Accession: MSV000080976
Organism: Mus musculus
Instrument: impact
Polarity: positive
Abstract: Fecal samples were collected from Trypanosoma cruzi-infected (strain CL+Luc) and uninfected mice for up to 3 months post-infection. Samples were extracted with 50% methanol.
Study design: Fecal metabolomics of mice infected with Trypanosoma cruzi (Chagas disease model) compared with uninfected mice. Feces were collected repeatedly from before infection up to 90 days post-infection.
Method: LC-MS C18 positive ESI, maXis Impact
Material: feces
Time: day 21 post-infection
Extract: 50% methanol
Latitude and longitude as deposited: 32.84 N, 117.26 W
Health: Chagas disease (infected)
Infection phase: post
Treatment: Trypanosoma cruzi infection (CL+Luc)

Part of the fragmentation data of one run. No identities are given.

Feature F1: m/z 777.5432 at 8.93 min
723.4617:30 621.4239:36 607.3911:32 563.3757:48 549.3237:35 505.3358:49 496.3335:28 491.2801:28 489.3272:32 467.3084:30 447.2949:57 438.2907:29 433.2751:32 389.2582:36 233.1796:79 186.1290:43 175.1382:62 157.1261:63 117.0964:100 115.0796:36 99.0848:52 87.0504:40

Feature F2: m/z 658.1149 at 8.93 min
656.4130:39 655.4277:37 654.7479:32 621.4147:37 600.0713:30 563.3759:45 505.3355:51 503.3203:30 447.2966:56 426.2601:31 389.2537:43 371.2444:31 331.2127:35 233.1782:60 177.1187:50 175.1364:89 157.1277:37 133.0910:45 117.0951:100 115.0796:65 103.0432:40 87.0493:41

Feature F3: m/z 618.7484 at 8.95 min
616.7110:20 616.4021:25 616.0701:48 615.7395:100 615.4551:21 615.4086:73 563.3718:21 505.3391:39 447.2911:35 389.2548:47 371.2403:25 363.1659:35 352.1057:24 331.2108:22 313.2029:20 233.1773:26 175.1356:40 133.0919:28 117.0960:52 115.0820:23 99.0844:21 87.0506:23

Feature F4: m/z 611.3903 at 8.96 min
611.3890:100 609.6991:15 609.3683:21 609.0322:22 588.3923:9 586.7338:5 563.3774:5 505.3367:10 477.3038:6 449.2690:6 447.2941:9 425.2470:5 403.2417:6 313.2029:12 203.1315:7 177.1173:5 175.1326:9 157.1228:7 131.0732:6 117.0960:12 89.0649:9 87.0500:30

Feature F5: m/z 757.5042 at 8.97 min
757.5027:100 737.4906:5 679.4473:4 621.4102:5 621.3806:4 564.3510:3 563.3767:7 525.3544:3 505.3355:6 505.2991:3 447.2932:9 389.2509:6 389.2220:4 233.1792:6 186.1285:6 175.1378:9 157.1272:4 157.1100:4 117.0962:13 117.0586:4 115.0809:5 99.0867:4

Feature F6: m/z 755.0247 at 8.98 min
753.1609:33 752.8271:35 752.4932:52 752.1558:60 737.4736:26 679.4228:31 621.4125:30 621.3842:23 563.3752:37 505.3370:38 505.2995:38 447.2902:30 447.2612:25 389.2495:45 233.1790:53 215.1517:22 186.1280:34 175.1384:90 157.1251:34 157.1099:26 117.0960:100 115.0815:37

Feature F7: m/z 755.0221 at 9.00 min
753.1646:21 752.8336:44 752.4941:50 752.1575:54 737.5002:23 679.4410:23 621.3988:22 563.3462:27 505.3418:26 447.2943:46 447.2599:30 389.2509:50 233.1781:51 186.1278:31 175.1374:73 157.1256:33 157.1110:22 117.0961:100 117.0615:25 115.0803:23 108.0936:25 99.0860:43

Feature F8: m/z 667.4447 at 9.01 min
665.7411:52 665.4174:81 665.0737:59 664.7603:41 664.4328:72 664.0911:31 653.3760:41 605.4095:30 505.3257:52 447.2896:43 331.2088:34 313.1985:45 233.1795:43 177.1159:35 175.1374:100 157.1273:50 133.0902:47 117.0970:91 115.0805:50 99.0858:44 89.0671:38 87.0504:42

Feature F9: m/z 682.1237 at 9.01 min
680.4183:22 680.1031:21 679.7726:32 679.4512:65 679.1069:100 678.7716:66 678.4266:15 624.0829:17 621.4210:17 620.0895:15 505.3377:20 447.2950:16 439.2801:16 313.2022:15 239.1533:15 233.1760:23 210.0471:19 175.1364:54 157.1258:22 117.0960:50 115.0792:20 103.0436:22

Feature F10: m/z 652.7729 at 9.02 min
651.0779:36 650.7378:51 650.4144:42 650.0813:67 649.7536:100 649.7064:46 649.4207:89 649.1973:29 630.7551:21 630.4124:30 620.4072:21 563.3732:21 505.3318:25 447.2893:24 410.1483:26 389.2568:31 352.2144:21 177.1136:25 175.1404:58 117.0955:54 103.0435:56 87.0499:28

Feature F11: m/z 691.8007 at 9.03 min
689.4503:38 688.7748:30 684.7677:34 684.4244:35 679.4586:42 634.4298:66 634.0947:29 623.4022:30 563.3804:36 447.2880:55 389.2549:51 233.1787:58 210.0493:31 177.1177:45 175.1367:83 157.1242:66 133.0918:100 117.0955:100 115.0811:55 103.0440:33 99.0857:36 87.0486:29

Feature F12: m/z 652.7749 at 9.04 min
651.0686:24 650.7356:61 650.4054:50 650.0894:44 649.7535:65 649.4391:67 637.4129:24 628.3868:22 621.3999:29 591.0682:26 505.3261:24 447.3007:48 433.2784:26 389.2432:27 332.2128:22 175.1364:60 157.1275:22 151.0721:27 133.0904:28 117.0957:100 115.0794:43 103.0437:22

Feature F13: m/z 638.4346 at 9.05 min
636.3943:23 636.1547:49 636.0722:26 635.7302:38 635.4127:22 635.1495:75 635.0768:26 617.9179:26 617.4106:35 615.4059:24 611.3787:20 563.3808:24 447.2937:44 410.2614:20 389.2522:31 313.2045:21 233.1777:32 175.1371:46 117.0961:87 115.0801:40 99.0861:29 87.0509:100

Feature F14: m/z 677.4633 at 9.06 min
674.4430:52 674.0869:25 670.0760:25 593.3861:28 563.3801:25 521.3339:33 520.3123:24 505.3314:33 477.3077:26 419.2651:35 389.2535:51 313.2018:41 177.1190:31 175.1375:62 157.1284:45 133.0900:69 117.0963:100 115.0817:27 103.0457:39 99.0855:35 89.0658:25 87.0490:48

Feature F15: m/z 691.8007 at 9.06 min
689.1071:33 688.7802:76 688.4363:39 685.4362:31 684.7577:45 684.4255:35 679.4561:37 634.4301:36 634.0917:65 563.3785:50 505.3314:41 447.2949:64 429.2871:36 389.2553:44 233.1776:50 175.1386:93 157.1247:40 133.0905:74 117.0963:100 115.0822:51 99.0874:37 87.0520:53

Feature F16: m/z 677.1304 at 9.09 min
674.4368:30 674.2104:29 674.1020:22 669.7488:19 621.4165:25 607.4084:20 563.3687:23 505.3373:29 447.2942:32 419.2663:23 389.2564:29 233.1760:21 210.0484:22 177.1195:24 175.1400:39 157.1271:40 133.0901:57 117.0966:100 115.0813:27 99.0858:25 97.0711:20 87.0516:22

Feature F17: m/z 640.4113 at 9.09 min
640.4126:100 638.7188:12 638.4329:7 638.3811:7 638.1962:6 637.9318:12 637.6821:14 637.4325:20 563.3791:7 533.3351:5 505.3399:6 447.2917:8 389.2583:13 371.2487:6 331.2167:6 313.2016:6 186.1277:5 175.1376:11 133.0928:7 117.0964:8 99.0856:10 87.0502:17

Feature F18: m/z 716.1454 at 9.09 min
714.4532:44 714.1094:43 713.7795:38 712.7962:22 694.1244:19 693.7891:31 667.4193:26 663.4426:19 505.3304:53 447.2933:36 389.2531:29 331.2106:30 233.1787:45 197.1183:22 177.1176:27 175.1382:100 157.1278:30 133.0916:37 117.0964:85 115.0809:47 103.0437:21 81.0375:22

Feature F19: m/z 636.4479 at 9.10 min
634.7531:76 634.3964:24 634.1520:35 634.0710:26 633.1483:49 563.3750:33 525.3479:22 505.3360:46 447.2947:65 410.1562:20 389.2540:43 380.2443:19 313.2001:32 233.1810:33 210.0507:19 175.1369:41 157.1268:21 117.0965:100 115.0810:23 99.0859:23 87.0501:67 81.0388:20

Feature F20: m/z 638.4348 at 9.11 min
636.4031:30 636.1523:29 636.0941:23 635.7330:42 635.4184:76 635.1547:27 635.0900:100 634.7524:23 621.4119:31 563.3740:41 505.3396:42 467.3109:27 447.2933:60 410.1474:26 389.2547:52 363.1704:23 233.1813:25 175.1398:46 157.1281:27 117.0964:72 115.0809:25 87.0502:69

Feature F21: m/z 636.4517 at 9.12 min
634.7552:100 634.4062:26 634.1572:34 634.0676:27 633.3868:15 633.1507:44 621.4207:26 563.3685:21 506.3390:21 505.3368:36 447.2973:45 389.2545:25 380.2512:16 371.2399:23 294.0655:20 233.1794:14 175.1385:34 157.1269:24 117.0967:48 115.0813:21 99.0870:22 87.0490:44

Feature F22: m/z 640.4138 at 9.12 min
640.4139:100 638.3909:7 638.1786:12 637.9347:14 637.6863:25 637.4236:20 621.4233:6 563.3834:5 505.3392:15 483.2931:6 447.2972:13 389.2545:10 363.1674:8 203.1326:5 177.1168:6 175.1381:10 157.1266:6 133.0919:9 117.0964:9 115.0807:6 99.0874:10 87.0497:22

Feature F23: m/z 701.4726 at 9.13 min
699.7754:19 699.4843:100 699.1099:35 698.9731:26 698.7839:16 698.4631:55 698.1116:14 694.4308:17 679.4512:18 679.1211:29 563.3679:21 521.3224:12 447.2923:13 233.1801:17 177.1186:16 175.1370:29 157.1275:37 133.0918:32 117.0964:35 115.0821:14 99.0875:33 87.0497:11

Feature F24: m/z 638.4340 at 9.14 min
636.1556:15 636.0982:14 636.0533:14 635.7488:35 635.4227:79 635.0899:100 634.7496:29 621.4231:16 563.3798:20 525.3583:12 505.3405:19 454.2629:13 447.2981:32 389.2558:27 371.2403:18 313.2051:16 233.1769:13 175.1382:19 133.0909:14 117.0961:43 115.0785:17 87.0502:37

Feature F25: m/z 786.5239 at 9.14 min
786.5244:100 737.4720:4 679.4639:3 621.3906:4 563.3734:5 505.3329:4 505.3083:4 447.2890:7 389.2538:5 389.2220:3 371.2445:3 313.2032:3 233.1809:7 186.1295:7 175.1377:8 157.1260:5 157.1091:5 117.0965:11 117.0603:3 115.0810:5 99.0865:3 87.0505:3

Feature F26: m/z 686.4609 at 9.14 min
684.7660:38 684.4432:90 684.1089:68 683.9531:40 683.7756:73 683.4392:100 681.4402:28 664.1082:27 624.4260:28 624.0916:25 505.3378:25 482.2010:29 447.2938:34 389.2529:28 233.1785:37 177.1190:40 175.1377:55 157.1278:34 133.0909:41 117.0968:69 103.0445:40 99.0864:28

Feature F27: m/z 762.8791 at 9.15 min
738.5056:30 737.5017:47 728.5023:34 679.4607:61 621.4177:70 563.3765:46 554.3721:34 525.3564:40 505.3384:45 496.3372:32 467.3124:63 447.2964:60 438.2910:64 409.2742:51 389.2530:38 233.1795:74 186.1282:29 175.1373:100 117.0965:79 115.0809:57 108.0904:30 99.0858:41

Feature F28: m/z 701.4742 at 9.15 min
699.7628:34 699.4745:93 699.1075:38 698.9708:37 698.8074:28 698.4617:100 698.1187:26 679.4590:22 639.4343:24 563.3762:31 389.2516:32 352.1071:18 210.0459:24 175.1373:30 157.1284:44 151.0695:21 133.0921:49 117.0942:62 115.0817:32 103.0444:18 99.0867:22 87.0493:22

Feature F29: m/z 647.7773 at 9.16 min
645.0934:28 644.7545:29 644.4191:34 621.4210:35 607.4008:27 563.3791:41 545.3685:29 505.3367:54 451.2522:27 447.2933:80 393.2113:28 389.2552:74 338.0920:41 331.2111:39 313.2025:28 233.1788:49 175.1365:70 157.1269:32 133.0904:42 117.0960:100 115.0812:31 99.0868:55

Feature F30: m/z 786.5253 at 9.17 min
786.5233:100 757.5232:3 737.4864:3 679.4315:3 621.4058:3 563.3681:5 505.3354:6 505.2988:3 447.2940:6 447.2594:4 389.2519:6 233.1776:6 186.1286:4 175.1375:8 175.0999:3 157.1257:4 157.1124:4 117.0962:12 117.0616:3 115.0817:4 99.0866:4 87.0502:4

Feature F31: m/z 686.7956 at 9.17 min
685.2151:100 685.0947:54 684.9634:94 684.7505:40 684.4288:94 683.9481:27 683.7722:58 683.4482:82 664.4373:32 563.3685:34 505.3379:42 389.2517:36 255.1605:25 233.1756:38 175.1382:52 157.1261:53 133.0901:36 117.0955:81 115.0812:32 103.0444:27 99.0864:31 89.0669:28

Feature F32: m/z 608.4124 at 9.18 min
606.3961:54 606.0795:58 605.7379:93 605.4017:100 563.3755:48 555.3450:20 505.3314:25 448.2978:21 447.3029:37 429.2817:25 389.2526:30 380.2530:20 333.1592:28 331.2174:28 177.1168:27 175.1379:39 157.1276:24 133.0894:40 117.0967:66 99.0873:25 87.0499:36 81.0378:19

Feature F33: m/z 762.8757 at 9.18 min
737.5045:55 679.4619:52 621.4180:43 563.3790:35 554.3746:29 525.8528:31 525.3555:34 505.3368:47 496.8303:28 496.3340:44 467.3120:58 447.2957:57 438.2913:37 409.2709:42 389.2562:31 233.1778:51 186.1276:39 175.1378:80 157.1264:61 117.0956:100 115.0796:39 99.0859:30

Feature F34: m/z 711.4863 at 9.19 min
709.4512:17 708.4794:27 708.4501:22 708.1194:17 704.4330:22 704.1009:26 653.4167:19 621.4202:19 563.3704:21 389.2509:24 233.1788:24 186.1296:18 177.1182:20 175.1371:63 157.1273:33 144.0829:24 133.0908:47 117.0958:100 115.0788:32 99.0870:41 89.0671:22 87.0508:35

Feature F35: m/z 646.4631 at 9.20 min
644.7569:56 644.4202:74 644.0847:100 643.7220:14 643.3931:29 643.0525:21 621.4191:11 620.4138:12 563.3727:12 505.3354:22 469.2933:14 447.2933:27 393.2155:14 389.2545:20 313.2054:14 233.1787:10 175.1388:15 157.1283:10 133.0913:10 117.0967:27 115.0805:13 99.0862:13

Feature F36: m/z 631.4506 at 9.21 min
629.7426:100 629.4178:92 629.0443:39 628.7150:69 628.3812:68 621.4150:59 563.3746:60 505.3331:56 476.3010:35 448.3070:32 447.2872:71 389.2543:86 355.0754:38 331.2097:40 175.1387:75 157.1266:53 157.1115:31 133.0923:44 117.0970:87 115.0802:41 99.0868:39 87.0501:31

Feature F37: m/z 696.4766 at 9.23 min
694.1172:41 693.7884:27 693.4588:39 693.1083:34 681.4515:24 651.4370:31 563.3641:25 535.3478:32 505.3372:24 491.3162:25 447.2822:34 407.2364:27 389.2505:26 177.1160:26 175.1367:54 157.1259:38 133.0920:73 117.0968:100 115.0814:46 99.0860:41 89.0666:27 87.0484:41

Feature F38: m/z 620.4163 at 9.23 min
620.4125:100 595.3691:7 563.3751:13 505.3356:9 454.2896:5 448.3054:6 447.2956:14 389.2514:15 371.2441:5 363.2002:6 313.2025:9 233.1784:7 177.1147:9 175.1358:12 173.1033:5 157.1284:5 157.1096:6 144.0813:5 133.0896:10 117.0956:17 115.0823:6 89.0646:5

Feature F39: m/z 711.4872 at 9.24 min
709.4681:34 708.4636:47 708.1342:48 707.9819:29 704.1039:30 653.7766:25 653.4227:30 623.4050:28 621.4196:33 505.3368:46 447.2948:37 389.2475:33 233.1782:60 210.0483:38 177.1172:44 175.1376:58 157.1280:37 133.0901:44 117.0964:100 115.0814:39 99.0860:37 87.0513:31

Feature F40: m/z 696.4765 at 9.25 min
696.4691:70 694.1130:28 693.4646:31 693.1139:28 681.4427:28 638.7677:28 637.4208:31 621.4168:26 563.3782:34 505.3316:34 447.2937:26 389.2528:30 233.1771:33 177.1167:37 175.1383:83 157.1286:44 133.0916:70 117.0953:100 115.0791:55 99.0866:71 89.0649:35 87.0508:50

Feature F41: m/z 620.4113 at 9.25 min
620.4132:100 595.3704:4 563.3853:8 537.3226:6 505.3371:11 503.3195:4 491.3138:4 483.3039:4 454.2850:4 447.2965:11 389.2545:12 380.2514:4 371.2458:4 367.2199:4 331.2155:6 313.2036:5 177.1196:4 175.1352:9 157.1257:5 133.0899:8 117.0962:12 99.0864:6

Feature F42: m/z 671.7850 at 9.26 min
670.1150:7 669.9359:67 669.7822:14 669.4350:100 669.3337:4 669.1085:45 668.7725:36 668.6868:9 668.4266:10 646.4295:5 621.4114:4 563.3688:7 447.2945:8 389.2511:4 313.2025:4 233.1788:4 175.1382:5 157.1262:4 133.0890:4 117.0961:8 115.0805:4 99.0855:4

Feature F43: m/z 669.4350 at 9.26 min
669.4354:100 667.4199:9 667.0769:6 666.7506:6 666.4222:11 666.1030:7 646.9349:5 639.3804:6 593.3899:6 563.3743:8 505.3340:10 447.2943:13 419.2651:7 389.2585:10 233.1776:7 175.1371:11 157.1268:7 133.0904:5 117.0953:16 115.0812:7 89.0657:8 87.0503:19

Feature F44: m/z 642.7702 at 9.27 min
641.0754:18 640.9131:70 640.7387:32 640.4105:100 639.7491:18 621.4189:33 620.7460:16 563.3780:17 506.3391:19 505.3385:32 447.2968:38 432.2599:19 424.1630:20 389.2526:33 255.1634:16 233.1803:20 175.1380:42 133.0911:33 117.0959:38 115.0814:20 99.0878:22 87.0504:16

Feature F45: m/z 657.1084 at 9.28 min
655.4288:14 655.0835:25 654.7745:78 654.4332:75 654.0967:100 653.7448:23 653.4157:11 635.7631:12 621.4178:15 595.3403:11 563.3792:30 505.3310:30 447.2963:25 389.2480:17 363.1710:10 175.1364:40 157.1256:18 117.0950:45 115.0802:13 103.0462:13 99.0838:13 87.0496:11

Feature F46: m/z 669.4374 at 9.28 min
669.4374:100 667.4244:9 666.4290:11 666.0985:8 651.4315:7 563.3808:7 505.3292:8 463.2885:7 447.2910:8 417.2605:7 389.2517:10 331.2087:6 313.2050:6 233.1785:7 175.1375:11 157.1265:14 133.0915:11 117.0961:16 115.0813:9 99.0874:11 87.0510:21 81.0379:7

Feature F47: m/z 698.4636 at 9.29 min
698.4631:100 696.7463:20 696.4686:22 696.4307:19 696.2189:17 695.9673:19 695.4440:10 643.7696:6 621.4213:9 563.3776:13 505.3369:12 447.2933:11 389.2538:9 313.2021:7 210.0490:7 177.1183:6 175.1393:16 133.0915:8 117.0964:21 115.0806:10 99.0856:12 89.0657:8

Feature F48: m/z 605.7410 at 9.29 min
605.7369:100 603.4086:17 563.3800:8 505.3362:8 490.3100:5 487.3250:4 461.3026:4 448.2969:4 447.2924:9 432.2745:4 403.2556:4 389.2545:13 377.2202:7 374.2251:4 373.2307:4 371.2463:4 331.2142:5 186.1266:4 175.1368:5 151.0912:5 133.0902:5 117.0964:11

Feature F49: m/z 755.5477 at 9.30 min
752.1553:20 737.5017:37 679.4636:39 622.4274:20 621.4222:54 564.3843:19 563.3763:49 506.3398:20 505.3376:54 467.3122:22 447.2960:81 389.2526:56 331.2122:21 313.2060:19 233.1781:51 186.1294:34 175.1376:81 157.1274:49 117.0966:100 115.0816:31 99.0861:28 87.0507:21

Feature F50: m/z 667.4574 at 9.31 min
665.4417:41 664.4315:48 664.0930:37 623.4001:30 621.4258:35 593.3840:39 563.3805:37 505.3335:43 477.2959:30 447.2928:49 389.2516:30 371.2451:41 313.2031:35 177.1163:34 175.1388:83 157.1279:48 133.0915:70 117.0956:100 115.0801:47 99.0872:55 89.0660:31 87.0503:95

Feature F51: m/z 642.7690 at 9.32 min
641.0689:13 640.9139:53 640.7383:32 640.4122:78 640.0978:62 639.7645:100 639.4290:83 621.4217:23 620.0814:13 563.3769:29 505.3437:15 448.2973:13 447.2892:27 435.2531:13 403.2410:15 366.1223:19 313.1978:16 175.1377:30 117.0967:24 115.0794:18 99.0845:13 89.0663:13

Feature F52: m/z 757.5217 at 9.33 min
757.5212:100 738.5046:3 737.5031:7 679.4630:9 621.4189:10 564.3834:4 563.3781:12 505.3382:12 467.3137:4 447.2952:12 438.2901:5 389.2540:9 331.2117:3 313.2022:4 233.1786:6 186.1286:7 175.1379:10 157.1252:5 157.1093:4 117.0961:15 115.0799:3 99.0861:3

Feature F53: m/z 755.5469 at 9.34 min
737.5002:43 679.4643:55 621.4190:52 563.3804:65 505.3362:81 467.3105:21 448.2971:26 447.2960:95 438.2888:28 389.2549:71 371.2433:23 331.2126:30 233.1775:54 186.1291:38 175.1371:87 157.1263:40 157.1095:33 117.0963:100 115.0810:32 108.0910:28 99.0850:30 87.0506:24

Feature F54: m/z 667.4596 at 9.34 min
665.4301:27 664.4280:33 664.1066:36 621.4213:36 567.3326:23 564.3813:23 563.3763:39 505.3350:39 447.2969:52 393.2144:24 389.2490:49 313.2003:28 233.1796:38 177.1155:31 175.1382:46 157.1251:30 144.0831:23 133.0924:24 117.0959:100 115.0803:36 99.0869:25 87.0493:41

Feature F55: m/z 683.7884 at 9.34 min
683.7878:100 682.0820:13 681.7482:9 679.4593:7 622.4195:6 621.4158:10 611.3587:6 563.3725:11 505.3363:19 491.3077:9 447.2961:19 404.2384:7 389.2527:18 371.2398:7 313.2026:7 233.1781:9 210.0448:6 175.1388:13 157.1271:9 133.0897:7 117.0964:24 99.0856:9

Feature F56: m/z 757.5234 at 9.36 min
757.5215:100 737.5042:8 679.4611:8 622.4255:4 621.4167:10 563.3783:11 506.3421:4 505.3372:12 496.3313:5 467.3094:5 447.2946:14 438.2915:4 409.2704:4 389.2541:12 233.1784:6 186.1286:6 175.1378:11 157.1271:5 117.0962:15 115.0803:4 99.0863:5 87.0502:4

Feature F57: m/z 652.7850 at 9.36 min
649.7603:40 649.4253:42 639.3969:41 621.4196:57 563.3750:69 505.3351:78 468.1900:27 447.2955:75 418.2613:30 389.2539:64 349.1854:30 331.2094:30 313.2018:34 233.1793:45 210.0468:24 175.1375:65 157.1284:30 133.0902:37 117.0963:100 99.0856:33 89.0680:27 87.0510:28

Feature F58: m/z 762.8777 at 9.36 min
759.5267:40 759.0292:54 737.5031:66 679.4614:59 621.4213:61 563.3743:65 554.3745:39 525.3533:51 505.3347:62 496.3311:65 467.3127:71 447.2958:84 438.2922:73 409.2691:48 389.2515:49 380.2503:41 233.1778:43 186.1283:41 175.1380:75 157.1270:51 117.0966:100 115.0812:39

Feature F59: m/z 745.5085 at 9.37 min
745.5184:48 743.9982:17 743.7479:26 743.5014:27 742.4745:17 737.5081:19 679.4576:25 621.4225:25 563.3765:40 505.3360:32 467.3132:19 447.2929:43 389.2530:31 313.2014:23 233.1793:38 175.1381:69 157.1268:34 133.0910:31 117.0962:100 115.0803:33 108.0913:21 99.0861:29

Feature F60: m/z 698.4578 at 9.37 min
698.4550:100 696.7499:17 696.4745:18 696.4243:21 696.2222:21 695.9728:13 675.4525:5 639.4222:4 621.4072:4 563.3757:4 475.3003:4 447.2986:6 389.2536:6 233.1775:5 210.0457:4 203.1319:6 175.1380:6 157.1272:5 117.0964:13 99.0853:6 89.0653:4 87.0507:16
